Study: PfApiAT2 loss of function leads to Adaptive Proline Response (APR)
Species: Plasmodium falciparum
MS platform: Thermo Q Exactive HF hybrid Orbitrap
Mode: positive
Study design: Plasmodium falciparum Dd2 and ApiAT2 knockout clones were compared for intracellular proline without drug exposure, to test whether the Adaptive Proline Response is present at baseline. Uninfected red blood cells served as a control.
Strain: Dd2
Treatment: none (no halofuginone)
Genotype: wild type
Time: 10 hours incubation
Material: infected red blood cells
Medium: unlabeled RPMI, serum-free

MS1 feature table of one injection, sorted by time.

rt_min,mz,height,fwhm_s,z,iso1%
4.56,284.347,3.0e5,2,-,-
4.56,187.218,1.0e6,2,-,-
4.57,190.071,1.5e6,9,1,12
4.57,121.040,5.4e5,5,-,-
4.59,83.576,7.3e5,12,-,-
4.60,220.081,9.8e5,9,-,-
4.60,284.346,3.7e5,5,-,-
4.60,100.076,2.9e5,1,-,-
4.60,83.576,9.0e5,2,-,-
4.61,186.213,2.2e6,8,-,-
4.62,172.060,6.1e5,10,-,-
4.62,130.050,2.3e6,10,-,-
4.62,187.218,1.4e6,3,1,9
4.62,121.040,5.4e5,3,-,-
4.63,86.095,6.7e5,13,-,-
4.63,214.079,3.1e5,20,-,-
4.63,98.512,8.9e5,2,-,-
4.63,110.020,6.4e5,2,-,-
4.63,338.340,3.6e5,1,-,-
4.64,187.218,1.2e6,1,-,-
4.64,186.291,2.7e5,10,-,-
4.65,159.030,4.8e5,18,-,-
4.65,298.346,4.0e5,3,-,-
4.65,362.341,7.1e5,9,1,29
4.65,332.330,5.4e5,8,-,-
4.65,326.377,5.4e5,1,-,-
4.65,599.502,4.6e5,3,-,-
4.65,304.299,3.9e5,7,-,-
4.65,602.521,3.8e5,2,-,-
4.66,348.325,2.8e5,9,-,-
4.67,242.284,7.4e5,3,1,19
4.67,601.518,7.1e5,3,-,-
4.67,270.315,4.9e5,9,-,-
4.68,83.576,1.2e6,5,-,-
4.68,603.533,5.3e5,4,-,-
4.68,83.827,3.2e5,9,-,-
4.68,335.008,2.9e5,9,-,-
4.68,186.243,2.8e5,4,-,-
4.68,182.081,4.2e5,6,-,-
4.69,360.362,2.7e5,5,-,-
4.69,141.000,1.8e6,166,-,-
4.70,170.154,3.4e5,17,-,-
4.70,351.308,3.3e5,4,-,-
4.70,128.143,4.2e5,3,-,-
4.70,212.074,3.0e5,20,-,-
4.71,331.303,3.0e5,6,-,-
4.72,187.218,1.7e6,6,-,-
4.72,350.305,1.1e6,7,-,-
4.72,338.049,1.0e6,2,-,-
4.72,86.095,9.4e5,2,-,-
4.72,408.415,7.3e5,10,-,-
4.72,185.934,5.6e5,12,-,-
4.72,200.237,5.4e5,4,-,-
4.72,336.052,5.4e5,1,-,-
4.72,711.067,4.6e5,2,-,-
4.72,359.305,3.9e5,5,-,-
4.72,713.064,3.9e5,5,-,-
4.72,342.043,2.7e5,8,-,-
4.72,134.045,2.2e6,2,-,-
4.72,89.060,2.7e5,11,-,-
4.73,160.022,3.6e5,10,-,-
4.73,330.299,1.1e6,6,-,-
4.73,368.424,6.1e5,6,-,-
4.74,86.095,8.4e5,2,-,-
4.74,184.206,3.2e5,15,-,-
4.74,217.088,3.0e5,9,-,-
4.75,407.412,2.5e6,10,-,-
4.75,409.409,7.7e5,12,1,31
4.75,186.512,5.1e5,13,-,-
4.75,142.159,4.1e5,5,-,-
4.75,272.294,3.4e5,5,-,-
4.76,348.289,2.0e6,6,1,22
4.76,131.162,2.6e6,5,-,-
4.76,128.143,5.9e5,5,-,-
4.77,230.247,4.7e5,7,-,-
4.77,74.024,1.0e6,1,-,-
4.78,244.263,1.1e6,6,1,17
4.78,377.145,7.0e5,11,-,-
4.78,71.081,3.3e5,8,-,-
4.78,312.362,3.1e5,5,-,-
4.79,74.096,1.6e6,6,-,-
4.79,109.084,5.7e5,10,-,-
4.80,136.049,5.7e5,5,-,-
4.80,255.027,3.4e5,5,-,-
4.80,178.048,3.1e5,5,-,-
4.80,182.190,2.7e5,8,-,-
4.81,74.096,2.1e6,4,-,-
4.81,218.211,4.8e5,11,1,17
4.81,367.237,3.6e5,3,1,24
4.81,131.045,2.2e6,5,-,-
4.81,74.024,2.0e6,4,-,-
4.81,381.253,3.1e5,2,-,-
4.81,144.174,2.8e5,7,-,-
4.81,229.271,2.6e5,5,-,-
4.82,199.032,2.2e6,5,1,8
4.82,157.061,2.8e5,4,-,-
4.82,274.274,3.1e5,6,-,-
4.82,158.096,2.7e5,1,-,-
4.83,259.282,1.6e6,8,-,-
4.84,138.049,2.1e6,1,-,-
4.84,200.201,1.0e6,8,-,-
4.85,144.982,2.2e6,6,1,4
4.85,164.056,1.6e6,6,-,-
4.85,228.268,1.2e6,9,-,-
4.85,138.043,1.0e6,2,-,-
4.85,239.149,8.5e5,10,-,-
4.85,299.313,3.2e5,11,-,-
4.85,246.042,3.0e5,3,-,-
4.86,214.100,2.9e5,17,-,-
4.87,198.097,3.5e5,5,-,-
4.87,298.310,1.5e6,9,-,-
4.87,158.096,8.5e5,4,1,17
4.87,144.138,3.2e5,11,-,-
4.88,122.097,1.0e6,3,-,-
4.88,119.035,8.5e5,2,-,-
4.88,214.079,2.8e5,9,-,-
4.89,74.096,2.3e6,2,-,-
4.90,155.056,3.1e5,5,-,-
4.90,114.066,2.9e5,2,-,-
4.90,261.130,2.8e5,10,-,-
4.90,159.027,1.8e6,6,1,9
4.90,119.035,1.6e6,3,-,-
4.91,273.084,5.0e5,5,-,-
4.91,189.087,4.0e5,8,-,-
4.92,110.035,1.1e6,7,-,-
4.92,230.140,1.5e6,13,-,-
4.92,109.084,6.2e5,5,-,-
4.92,131.163,3.4e5,1,-,-
4.93,288.289,5.1e5,2,-,-
4.93,142.122,2.9e5,9,-,-
4.93,104.107,3.3e5,2,-,-
4.93,300.325,3.3e5,10,1,25
4.93,335.313,2.0e6,2,-,-
4.93,122.097,1.8e6,6,-,-
4.93,102.128,1.4e6,9,1,7
4.93,175.071,1.2e6,10,-,-
4.93,98.512,8.6e5,2,-,-
4.93,146.154,8.6e5,11,-,-
4.93,83.060,6.6e5,12,-,-
4.93,340.046,6.0e5,18,-,-
4.93,446.053,5.6e5,14,-,-
4.93,110.020,5.1e5,2,-,-
4.93,172.956,5.0e5,2,-,-
4.93,444.056,4.7e5,13,-,-
4.93,131.930,3.6e5,2,-,-
4.93,448.050,3.4e5,19,-,-
4.93,499.056,3.3e5,4,-,-
4.93,111.092,2.8e5,3,-,-
4.93,182.985,2.7e5,3,-,-
4.94,196.094,1.0e6,6,-,-
4.95,137.004,3.1e5,5,-,-
4.96,328.136,4.5e5,4,-,-
4.96,171.007,3.4e5,7,-,-
4.96,137.089,3.1e5,5,-,-
4.97,742.537,5.5e5,2,1,32
4.97,740.521,3.6e5,2,1,51
4.97,720.552,3.5e5,3,1,40
4.98,337.273,5.4e5,4,-,-
4.98,718.536,4.7e5,3,1,47
4.98,147.076,4.2e5,12,-,-
4.98,137.229,3.8e5,2,-,-
4.98,136.864,3.8e5,1,-,-
4.98,621.486,3.6e5,3,-,-
4.98,714.505,3.6e5,1,1,31
4.99,692.520,2.9e5,3,1,36
4.99,623.502,1.9e6,3,1,43
4.99,651.533,1.8e6,3,1,51
4.99,629.548,1.1e6,3,1,43
4.99,563.503,9.7e5,3,1,37
4.99,795.514,6.4e5,3,1,42
4.99,655.506,4.8e5,3,1,49
4.99,313.273,3.8e5,4,1,26
4.99,173.021,2.9e5,3,-,-
5.00,766.557,2.5e6,3,1,45
5.00,138.043,2.3e6,2,-,-
5.00,597.487,2.1e6,3,1,45
5.00,653.549,2.1e6,3,1,48
5.00,339.289,1.9e6,4,1,27
5.00,749.531,1.8e6,3,1,41
5.00,591.534,1.7e6,3,1,45
5.00,589.518,1.7e6,3,1,47
5.00,773.531,1.5e6,3,1,48
5.00,549.488,1.4e6,3,1,40
5.00,764.542,1.4e6,3,1,40
5.00,788.542,1.4e6,3,1,57
5.00,797.530,1.3e6,3,1,47
5.00,771.514,1.2e6,3,1,51
5.00,747.516,1.0e6,3,1,35
5.00,799.545,5.8e5,3,-,-
5.00,795.592,5.7e5,3,1,25
5.00,629.490,5.1e5,3,1,41
5.00,649.518,4.3e5,3,1,51
5.00,653.491,3.2e5,2,1,34
5.00,613.517,3.1e5,3,1,39
5.00,769.499,5.1e5,3,1,44
5.00,587.503,4.8e5,3,1,40
5.00,786.526,3.8e5,3,1,54
5.00,493.292,3.5e5,3,-,-
5.00,475.281,3.4e5,2,-,-
5.00,227.033,2.9e5,2,-,-
5.00,615.534,2.8e5,3,-,-
5.01,745.500,2.8e5,3,1,37
5.01,794.587,1.6e6,3,-,-
5.01,110.020,5.7e5,2,-,-
5.01,762.527,3.5e5,3,1,51
5.02,98.512,8.7e5,2,-,-
5.02,653.155,3.5e5,6,-,-
5.02,654.150,3.3e5,3,1,49
5.02,752.213,3.9e5,3,1,41
5.03,182.104,5.8e5,5,-,-
5.04,614.180,1.7e6,9,1,36
5.04,269.088,1.0e6,6,-,-
5.04,712.203,1.1e6,6,-,-
5.04,695.214,2.6e5,5,-,-
5.06,449.148,2.9e5,3,1,21
5.06,713.198,9.2e5,6,1,46
5.06,711.200,2.5e6,6,-,-
5.06,108.081,1.2e6,3,-,-
5.06,288.289,1.1e6,2,1,18
5.06,652.152,1.0e6,6,-,-
5.06,202.216,1.0e6,2,-,-
5.06,168.065,7.2e5,3,-,-
5.06,258.279,5.7e5,1,1,13
5.06,150.055,5.5e5,3,-,-
5.06,339.288,5.2e5,2,1,24
5.06,638.571,5.0e5,2,1,38
5.06,104.107,4.9e5,1,-,-
5.06,137.051,4.3e5,2,-,-
5.06,313.273,2.9e5,2,-,-
5.06,195.123,2.9e5,26,-,-
5.06,316.320,2.7e5,1,-,-
5.07,338.341,2.3e6,2,1,20
5.07,612.555,3.6e5,2,-,-
5.07,148.060,1.6e6,1,-,-
5.07,134.045,1.4e6,3,1,7
5.07,177.050,8.1e5,3,-,-
5.07,139.050,7.6e5,2,-,-
5.07,187.108,7.0e5,1,-,-
5.07,130.050,6.4e5,1,-,-
5.07,184.073,5.3e5,1,-,-
5.07,228.195,4.7e5,5,1,12
5.07,247.166,3.2e5,22,-,-
5.07,159.040,3.0e5,2,-,-
5.07,636.555,2.8e5,2,1,35
5.08,674.134,8.2e5,7,1,40
5.08,651.144,8.4e5,22,-,-
5.08,131.930,6.6e5,3,-,-
5.08,113.964,4.6e5,3,-,-
5.08,100.076,2.7e5,5,-,-
5.09,98.512,1.5e6,2,-,-
5.09,172.956,1.0e6,4,1,5
5.09,159.969,4.6e5,5,-,-
5.09,123.081,4.0e5,4,-,-
5.09,118.086,3.3e5,19,-,-
5.09,147.076,3.2e5,5,-,-
5.09,184.985,2.9e5,5,-,-
5.09,213.983,2.8e5,6,-,-
5.09,141.958,1.1e6,6,-,-
5.09,110.020,9.1e5,2,-,-
5.10,108.081,1.2e6,4,-,-
5.13,268.104,1.4e6,7,1,12
5.13,130.159,1.1e6,3,-,-
5.15,483.376,3.2e5,6,1,20
5.15,312.141,3.1e5,6,1,12
5.17,108.081,1.1e6,1,-,-
5.18,108.081,1.2e6,3,-,-
5.18,130.159,8.6e5,3,-,-
5.19,108.081,1.2e6,1,-,-
5.19,586.299,4.3e5,3,1,29
5.21,125.071,3.5e5,23,-,-
5.25,300.201,7.5e5,9,-,-
5.25,305.156,4.2e5,9,-,-
5.26,230.140,1.4e6,25,-,-
5.26,213.983,4.1e5,4,-,-
5.26,108.081,1.2e6,4,-,-
5.27,100.076,2.8e5,20,-,-
5.27,283.175,7.6e5,9,1,18
5.28,172.956,2.3e6,2,1,5
5.28,98.512,2.3e6,2,-,-
5.28,131.930,1.7e6,2,-,-
5.28,110.020,1.5e6,1,-,-
5.28,159.969,1.2e6,3,-,-
5.28,113.964,1.1e6,1,-,-
5.28,144.982,6.7e5,3,-,-
5.28,150.055,6.0e5,4,1,8
5.28,223.988,5.7e5,18,-,-
5.28,149.940,5.4e5,2,-,-
5.28,104.107,5.0e5,2,-,-
5.28,133.927,4.8e5,2,-,-
5.28,146.081,4.6e5,19,1,7
5.28,123.081,4.4e5,19,1,7
5.28,101.071,3.8e5,12,-,-
5.28,146.980,3.6e5,3,-,-
5.28,154.990,2.9e5,3,-,-
5.29,108.081,1.1e6,2,-,-
5.30,214.079,3.0e5,51,-,-
5.31,165.113,1.1e6,25,-,-
5.31,505.389,3.7e5,5,2,73
5.32,130.159,2.0e6,1,-,-
5.32,338.341,1.4e6,1,1,22
5.32,288.289,4.5e5,1,-,-
5.32,202.216,4.3e5,2,-,-
5.32,83.060,3.3e5,5,-,-
5.35,284.331,2.0e6,1,1,17
5.35,338.341,8.0e5,1,1,25
5.35,288.289,2.9e5,1,-,-
5.35,108.081,1.1e6,4,-,-
5.37,341.304,2.1e6,3,1,24
5.37,477.297,2.0e6,3,1,26
5.37,535.300,8.8e5,3,1,27
5.38,339.288,8.2e5,3,1,22
5.38,475.281,7.1e5,3,1,31
5.39,493.292,1.3e6,3,1,33
5.39,511.303,1.1e6,3,1,31
5.39,550.628,3.8e5,5,-,-
5.39,533.285,3.0e5,3,1,26
5.39,83.060,2.9e5,1,-,-
5.41,284.098,1.4e6,7,1,13
5.41,108.081,1.0e6,4,-,-
5.41,130.159,5.1e5,2,-,-
5.41,101.071,4.5e5,10,-,-
5.41,306.080,3.6e5,6,1,13
5.41,83.060,2.8e5,3,-,-
5.42,214.081,3.5e5,39,-,-
5.42,684.162,4.0e5,12,-,-
5.43,485.287,1.0e6,3,1,24
5.43,313.273,7.5e5,3,1,22
5.43,467.276,1.2e6,3,1,26
5.43,721.229,1.1e6,3,1,46
5.43,449.265,7.2e5,3,1,26
5.43,616.155,3.2e5,5,-,-
5.43,83.616,3.0e5,2,-,-
5.44,527.402,3.0e5,4,2,60
5.44,774.540,1.6e6,3,1,50
5.44,675.223,3.8e5,6,-,-
5.45,101.071,2.7e5,4,-,-
5.46,83.392,3.5e5,2,-,-
5.46,108.081,8.0e5,2,-,-
5.46,83.616,7.4e5,2,-,-
5.46,83.728,3.2e5,4,-,-
5.46,789.523,2.9e5,5,-,-
5.47,748.525,2.3e6,3,1,48
5.47,174.038,9.9e5,2,-,-
5.48,108.081,8.3e5,2,-,-
5.48,788.520,6.4e5,5,-,-
5.48,738.542,4.3e5,3,1,53
5.49,790.536,1.5e6,4,1,49
5.49,80.502,3.0e5,3,-,-
5.50,108.081,7.1e5,2,-,-
5.50,85.169,5.0e5,2,-,-
5.50,722.510,3.9e5,3,1,51
5.51,153.053,9.3e5,5,-,-
5.51,137.045,7.8e5,1,-,-
5.51,211.105,6.7e5,8,-,-
5.51,303.105,3.3e5,5,1,15
5.51,118.065,6.6e5,4,-,-
5.52,174.038,1.9e6,7,1,6
5.52,85.170,6.6e5,4,-,-
5.52,85.393,4.8e5,4,-,-
5.52,85.281,2.9e5,4,-,-
5.52,82.278,4.0e5,2,-,-
5.53,754.535,7.2e5,3,1,53
5.54,752.520,6.3e5,3,1,42
5.54,780.551,5.5e5,3,1,41
5.54,325.087,5.2e5,6,1,14
5.54,728.557,5.1e5,3,1,44
5.54,755.572,4.6e5,7,1,29
5.54,762.504,4.5e5,4,1,53
5.54,82.055,3.1e5,1,-,-
5.54,770.562,2.1e6,5,1,41
5.54,82.279,7.3e5,3,-,-
5.54,74.096,6.8e5,5,-,-
5.54,727.545,4.0e5,4,-,-
5.54,82.390,3.1e5,3,-,-
5.54,599.503,3.0e5,3,1,38
5.55,82.726,3.1e5,4,-,-
5.56,726.538,8.7e5,7,-,-
5.56,702.541,5.6e5,3,1,47
5.57,141.958,2.0e6,1,-,-
5.57,108.081,6.6e5,1,-,-
5.57,98.512,5.1e5,1,-,-
5.57,159.969,4.2e5,2,-,-
5.57,124.087,1.0e6,2,-,-
5.57,82.727,8.2e5,3,-,-
5.57,82.503,5.7e5,3,-,-
5.57,603.534,3.7e5,3,1,48
5.57,82.838,3.2e5,2,-,-
5.58,136.061,1.4e6,1,-,-
5.58,137.045,5.0e5,1,-,-
5.58,601.519,3.1e5,3,1,41
5.58,712.489,3.3e5,6,-,-
5.59,79.835,6.9e5,4,-,-
5.59,242.284,5.2e5,4,1,21
5.60,360.362,6.1e5,6,1,31
5.60,79.835,3.4e5,2,-,-
5.60,732.552,1.3e6,3,1,40
5.60,730.537,1.1e6,3,1,42
5.60,728.521,4.9e5,4,1,48
5.61,79.948,5.7e5,3,-,-
5.61,79.836,1.4e6,3,-,-
